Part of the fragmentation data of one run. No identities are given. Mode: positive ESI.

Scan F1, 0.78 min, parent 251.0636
#peak_mz	height (%)
84.0817	7
110.0733	8
136.0745	7
148.0604	7
152.9534	5
162.0785	9
198.9318	18
216.9426	25
234.9506	100

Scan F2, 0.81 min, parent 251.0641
#peak_mz	height (%)
84.0827	8
136.0766	17
148.0616	6
174.9881	8
192.0524	7
198.9299	15
216.9413	22
219.0273	7
234.9517	100
235.9539	7

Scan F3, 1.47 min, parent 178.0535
#peak_mz	height (%)
75.0292	58
84.9610	51
134.9431	70
140.9608	62
150.9538	23
152.9550	43
158.9719	100
170.9646	33
174.9838	47
175.9809	23

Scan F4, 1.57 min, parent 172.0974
#peak_mz	height (%)
84.9616	100
102.9722	14
103.9975	7
115.9704	9
116.9299	7
133.9801	23
134.9428	42
142.9854	18
152.9521	35
156.9717	8

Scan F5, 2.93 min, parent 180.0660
#peak_mz	height (%)
77.0404	15
95.0507	19
105.0353	100
106.0384	6

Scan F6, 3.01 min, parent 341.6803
#peak_mz	height (%)
86.0977	24
110.0721	100
207.0880	8
221.1029	7
249.0988	8
252.1093	10
253.0951	7
267.1098	7
306.1194	12
324.1313	15

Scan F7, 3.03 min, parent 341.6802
#peak_mz	height (%)
86.0983	22
110.0721	100
159.0773	6
221.1035	9
252.1089	6
253.0929	7
267.1082	7
288.1089	6
306.1196	11
324.1301	12

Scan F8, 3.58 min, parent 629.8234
#peak_mz	height (%)
86.0980	22
199.0714	16
216.0979	16
226.0822	37
244.0929	100
294.1447	14
311.1713	16
339.1666	12
357.1770	25
561.2745	30

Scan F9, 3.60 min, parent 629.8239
#peak_mz	height (%)
86.0982	21
199.0717	15
216.0978	16
226.0823	40
244.0929	100
245.0954	12
294.1451	12
311.1714	16
357.1772	25
561.2748	31

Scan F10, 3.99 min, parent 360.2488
#peak_mz	height (%)
86.0981	100
87.1008	6
101.0739	9
120.0819	15
142.1239	13
146.1174	22
170.0607	12
187.1448	89
188.1462	15
199.1793	15

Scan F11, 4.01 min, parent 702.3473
#peak_mz	height (%)
120.0821	11
136.0764	22
147.1146	6
237.1239	100
238.1264	17
244.1659	47
245.1689	6
265.1190	13
279.0985	5
380.1457	7

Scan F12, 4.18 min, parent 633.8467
#peak_mz	height (%)
86.0985	100
110.0718	24
183.1133	19
199.1811	15
200.1389	13
203.1393	54
211.1076	15
227.1750	13
228.1341	23
611.2590	14

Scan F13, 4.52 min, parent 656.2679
#peak_mz	height (%)
136.0759	33
536.2390	44
538.2344	19
542.2517	40
574.7322	30
575.2411	29
598.7573	25
599.2584	20
638.1718	29
656.2662	100

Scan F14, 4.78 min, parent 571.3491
#peak_mz	height (%)
86.0979	8
120.0818	25
233.1648	12
261.1603	13
313.1544	9
337.2542	15
355.2638	100
356.2698	25
373.2737	41
374.2766	12

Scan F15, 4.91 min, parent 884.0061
#peak_mz	height (%)
86.0985	62
120.0816	54
231.1703	95
233.1653	88
261.1602	100
703.3812	69
703.8813	49
712.3829	72
712.8864	58
818.4591	38

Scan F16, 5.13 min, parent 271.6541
#peak_mz	height (%)
197.0600	22
198.0663	11
213.0912	27
226.0615	31
237.0537	23
253.0497	23
254.0574	35
255.0610	10
269.0809	100
270.0846	30

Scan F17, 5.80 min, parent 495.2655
#peak_mz	height (%)
145.1012	53
171.1186	56
333.2461	76
449.2632	100
465.2497	62

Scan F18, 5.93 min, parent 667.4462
#peak_mz	height (%)
335.1906	7
353.2005	100
354.2054	18
371.2112	87
372.2150	16

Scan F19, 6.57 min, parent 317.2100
#peak_mz	height (%)
131.0868	9
145.0681	8
147.0800	15
147.1180	7
171.0798	9
187.1122	100
188.1172	12
199.1156	15
213.1268	15
315.1964	9

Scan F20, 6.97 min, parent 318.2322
#peak_mz	height (%)
79.0561	53
81.0717	79
83.0867	79
95.0869	56
107.0848	81
119.0861	59
121.1038	75
123.0801	51
133.1010	100
135.1166	49

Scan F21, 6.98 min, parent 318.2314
#peak_mz	height (%)
81.0727	76
83.0869	84
107.0848	92
121.1029	75
133.1005	76
135.1178	99
147.1199	74
161.1304	82
225.1575	100
309.1767	67

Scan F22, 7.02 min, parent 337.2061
#peak_mz	height (%)
110.9782	2
133.1026	2
308.9078	2
319.1945	25
320.2021	4
323.1887	2
335.1901	3
337.2053	100

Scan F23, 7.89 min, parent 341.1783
#peak_mz	height (%)
129.9913	8
153.0276	4
201.0427	4
223.0667	5
341.1797	100

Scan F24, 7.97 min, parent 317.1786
#peak_mz	height (%)
110.9778	8
115.9795	6
137.0269	5
146.9980	7
222.0729	8
245.1133	7
284.1316	7
317.1797	100

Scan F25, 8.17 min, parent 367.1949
#peak_mz	height (%)
97.9693	8
115.9798	5
169.0554	7
199.0674	5
227.0626	7
367.1948	100

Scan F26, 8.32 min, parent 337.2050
#peak_mz	height (%)
110.9745	5
143.0001	7
157.0159	14
171.0095	8
174.9885	19
189.0065	20
199.0035	9
319.1968	23
320.1964	6
337.2045	100

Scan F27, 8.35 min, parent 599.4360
#peak_mz	height (%)
319.1937	19
320.1987	4
337.2047	100
338.2079	21
355.2161	14
356.2187	5

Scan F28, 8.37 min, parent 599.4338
#peak_mz	height (%)
279.2331	7
319.1948	22
320.1983	5
337.2054	100
338.2094	23
355.2153	13

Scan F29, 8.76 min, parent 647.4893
#peak_mz	height (%)
333.2397	15
334.2448	6
337.2353	100
338.2385	24
339.2211	7
644.4371	5
645.4217	4
645.4709	4
647.4863	42

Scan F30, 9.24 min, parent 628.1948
#peak_mz	height (%)
167.0549	13
223.0628	52
225.0435	26
285.0094	34
299.0616	51
355.0692	100
356.0695	38
357.0674	17
359.0301	25
371.1009	25

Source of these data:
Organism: Mus musculus
Instrument: maXis
Preparation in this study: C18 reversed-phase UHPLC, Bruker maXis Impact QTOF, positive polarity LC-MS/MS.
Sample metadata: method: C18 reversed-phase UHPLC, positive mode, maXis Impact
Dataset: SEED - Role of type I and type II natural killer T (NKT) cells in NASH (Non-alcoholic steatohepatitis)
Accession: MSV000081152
